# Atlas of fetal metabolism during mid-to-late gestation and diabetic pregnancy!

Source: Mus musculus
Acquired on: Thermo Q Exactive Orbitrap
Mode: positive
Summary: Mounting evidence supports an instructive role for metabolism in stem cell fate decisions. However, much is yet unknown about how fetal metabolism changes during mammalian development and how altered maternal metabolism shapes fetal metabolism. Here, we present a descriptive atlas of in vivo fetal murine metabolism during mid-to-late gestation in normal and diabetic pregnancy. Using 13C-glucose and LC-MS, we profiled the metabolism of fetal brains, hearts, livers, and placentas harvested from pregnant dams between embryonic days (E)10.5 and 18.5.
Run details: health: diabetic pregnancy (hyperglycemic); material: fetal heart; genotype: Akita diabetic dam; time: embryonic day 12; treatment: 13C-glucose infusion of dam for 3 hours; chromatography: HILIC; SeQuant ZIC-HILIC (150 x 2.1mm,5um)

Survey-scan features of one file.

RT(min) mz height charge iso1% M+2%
1.35 590.3596 1.3e6 - - -
1.35 518.3389 4.2e5 - - -
1.41 504.3229 6.1e7 1 30 5
1.41 672.3410 1.2e6 1 36 -
1.41 362.9860 8.2e5 - - -
1.41 384.5814 7.3e5 - - -
1.41 290.1885 6.9e5 3 60 -
1.41 670.3069 4.2e5 - - -
1.41 463.7826 2.9e5 - - -
1.41 990.6113 2.7e5 - - -
1.45 654.3307 3.5e7 1 36 8
1.45 638.3358 1.6e7 1 37 8
1.45 256.8501 3.6e6 3 43 -
1.45 621.3084 2.3e6 1 32 -
1.45 637.3025 2.3e6 1 36 -
1.45 351.2425 2.2e6 3 64 -
1.45 628.1937 2.1e6 1 50 37
1.45 72.7029 2.0e6 - - -
1.45 389.2530 1.7e6 3 80 -
1.45 801.5508 1.7e6 1 56 -
1.45 702.2124 1.7e6 - - -
1.45 294.8605 1.6e6 - - -
1.45 703.2126 1.4e6 1 64 29
1.45 776.2306 1.2e6 - - -
1.45 680.4790 1.2e6 1 46 -
1.45 334.4780 1.1e6 2 43 -
1.45 850.2498 9.7e5 1 66 52
1.45 777.2320 9.4e5 1 78 40
1.45 70.9257 8.8e5 - - -
1.45 434.7795 8.5e5 2 57 -
1.45 554.1753 7.6e5 1 41 -
1.45 292.1915 7.0e5 - - -
1.45 292.4424 7.0e5 - - -
1.45 72.8143 6.9e5 - - -
1.45 467.2783 6.9e5 - - -
1.45 334.7289 6.5e5 - - -
1.45 583.3766 6.0e5 2 95 -
1.45 531.4071 5.4e5 - - -
1.45 764.5195 4.5e5 - - -
1.45 483.6459 4.2e5 3 68 -
1.45 350.2063 4.2e5 2 56 -
1.45 924.2678 4.1e5 - - -
1.45 925.2686 4.1e5 1 91 -
1.45 724.5274 3.9e5 - - -
1.45 748.5255 3.6e5 - - -
1.45 540.4254 3.3e5 - - -
1.45 686.1810 3.2e5 1 60 -
1.45 322.1931 3.0e5 - - -
1.45 632.3931 2.8e5 - - -
1.45 740.5211 2.6e5 - - -
1.45 760.1994 2.5e5 - - -
1.50 502.3155 5.1e7 1 30 -
1.50 485.2888 7.2e6 1 34 29
1.50 918.5755 5.3e6 1 50 18
1.50 338.3409 4.3e6 1 20 -
1.50 768.5676 4.3e6 1 52 14
1.50 806.5679 4.2e6 1 60 -
1.50 902.5795 4.1e6 1 57 26
1.50 784.5833 4.1e6 1 47 -
1.50 808.5828 3.8e6 1 48 -
1.50 732.5520 3.6e6 1 40 17
1.50 300.1982 2.4e6 2 28 -
1.50 756.5522 1.8e6 1 58 -
1.50 786.5984 1.7e6 1 59 -
1.50 916.5596 1.7e6 1 64 -
1.50 282.4033 1.6e6 - - -
1.50 293.1902 1.5e6 2 33 -
1.50 441.7871 1.5e6 2 62 -
1.50 282.2221 1.4e6 - - -
1.50 830.5684 1.3e6 1 52 -
1.50 780.5523 1.2e6 1 46 -
1.50 900.5645 1.2e6 1 58 -
1.50 526.3599 1.2e6 2 55 -
1.50 834.5988 1.1e6 1 52 -
1.50 527.3358 9.2e5 1 26 -
1.50 445.6351 8.5e5 3 76 -
1.50 379.2473 8.3e5 - - -
1.50 634.4511 8.0e5 - - -
1.50 280.2073 7.6e5 - - -
1.50 544.3624 7.5e5 - - -
1.50 419.3150 7.3e5 - - -
1.50 678.4770 6.2e5 1 52 -
1.50 854.5688 5.5e5 - - -
1.50 391.2838 5.3e5 - - -
1.50 804.5521 4.9e5 - - -
1.50 754.5368 4.7e5 - - -
1.50 706.5364 3.6e5 - - -
1.50 484.3835 3.4e5 - - -
1.50 133.1009 3.3e5 - - -
1.50 876.5611 3.2e5 - - -
1.50 383.7633 3.2e5 - - -
1.50 600.4669 3.1e5 - - -
1.50 447.3465 3.0e5 - - -
1.50 542.4262 3.0e5 - - -
1.50 664.4582 2.6e5 - - -
1.50 527.4019 2.6e5 - - -
1.50 491.7952 2.3e5 - - -
1.54 782.5679 7.1e6 1 52 -
1.54 758.5678 6.6e6 1 48 -
1.54 384.7713 4.4e6 2 44 -
1.54 619.6122 3.6e6 1 43 10
1.54 760.5828 3.5e6 1 39 11
1.54 466.1745 3.4e6 1 27 -
1.54 810.5986 2.8e6 1 52 19
1.54 282.3319 2.6e6 1 19 -
1.54 591.5812 2.6e6 1 38 11
1.54 299.2575 2.4e6 1 19 -
1.54 766.5559 2.1e6 1 54 -
1.54 832.5831 1.4e6 1 47 -
1.54 452.3208 1.4e6 1 28 -
1.54 450.3782 1.4e6 1 28 -
1.54 271.2263 1.2e6 - - -
1.54 730.5361 1.1e6 1 53 -
1.54 617.5966 1.1e6 1 55 -
1.54 297.2422 1.0e6 - - -
1.54 390.3205 1.0e6 - - -
1.54 288.2528 8.4e5 - - -
1.54 590.4249 8.2e5 - - -
1.54 558.4206 6.9e5 - - -
1.54 392.3151 6.8e5 - - -
1.54 498.3629 6.5e5 - - -
1.54 337.2003 6.2e5 - - -
1.54 704.5203 5.9e5 - - -
1.54 546.3996 5.5e5 - - -
1.54 599.3893 5.5e5 - - -
1.54 556.4049 5.5e5 - - -
1.54 354.3360 5.4e5 - - -
1.54 280.2973 5.4e5 - - -
1.54 722.5037 5.3e5 1 55 -
1.54 352.3204 5.2e5 - - -
1.54 422.3465 5.2e5 - - -
1.54 313.2367 4.7e5 - - -
1.54 532.3841 4.5e5 - - -
1.54 323.3051 4.4e5 - - -
1.54 590.5688 4.2e5 - - -
1.54 72.0439 3.8e5 - - -
1.54 514.3940 3.2e5 - - -
1.54 86.9513 3.1e5 - - -
1.54 856.5817 3.1e5 - - -
1.54 84.2846 3.0e5 - - -
1.54 334.3099 2.9e5 - - -
1.54 615.4509 2.8e5 - - -
1.54 576.4095 2.7e5 - - -
1.54 790.5357 2.7e5 - - -
1.54 468.3886 2.6e5 - - -
1.54 399.2499 2.5e5 - - -
1.54 438.3787 2.5e5 - - -
1.54 380.3362 2.4e5 - - -
1.54 502.4391 2.3e5 - - -
1.59 282.2783 4.4e8 1 20 2
1.59 563.5499 1.9e8 1 39 8
1.59 561.5345 1.0e8 1 40 -
1.59 299.3050 2.1e7 1 21 3
1.59 559.5188 1.8e7 1 39 -
1.59 387.1921 2.9e6 1 22 21
1.59 284.2940 2.6e6 1 21 -
1.59 310.3097 2.5e6 1 23 -
1.59 265.2521 2.3e6 1 20 -
1.59 280.2792 2.0e6 1 21 -
1.59 245.2260 1.8e6 1 25 -
1.59 280.3161 1.8e6 1 19 21
1.59 280.1369 1.0e6 - - -
1.59 336.3251 9.7e5 - - -
1.59 468.1907 8.9e5 - - -
1.59 286.2369 8.8e5 - - -
1.59 500.3780 8.8e5 - - -
1.59 398.3102 7.2e5 - - -
1.59 362.7581 6.9e5 - - -
1.59 280.1994 6.8e5 - - -
1.59 451.1634 6.7e5 - - -
1.59 589.5653 6.7e5 - - -
1.59 616.4614 5.7e5 - - -
1.59 416.2272 5.7e5 - - -
1.59 557.5035 5.2e5 1 45 -
1.59 224.2005 5.1e5 - - -
1.59 426.3415 4.9e5 - - -
1.59 302.2319 4.5e5 - - -
1.59 341.3157 4.5e5 - - -
1.59 585.3741 4.4e5 - - -
1.59 286.2733 4.3e5 - - -
1.59 456.3520 4.2e5 - - -
1.59 140.8857 4.0e5 - - -
1.59 400.3051 3.9e5 - - -
1.59 614.4467 3.9e5 - - -
1.59 750.5403 3.8e5 - - -
1.59 730.4198 3.8e5 - - -
1.59 281.2467 3.7e5 - - -
1.59 326.3049 3.6e5 - - -
1.59 482.4044 3.6e5 - - -
1.59 564.7037 3.5e5 - - -
1.59 149.0230 3.4e5 - - -
1.59 368.2635 3.2e5 - - -
1.59 357.2990 3.1e5 - - -
1.59 394.3519 3.0e5 - - -
1.59 292.2839 3.0e5 - - -
1.59 165.1636 3.0e5 - - -
1.59 810.5562 2.6e5 - - -
1.63 280.2630 3.3e8 1 19 1
1.63 404.2061 5.6e7 1 24 4
1.63 297.2894 3.3e7 1 21 2
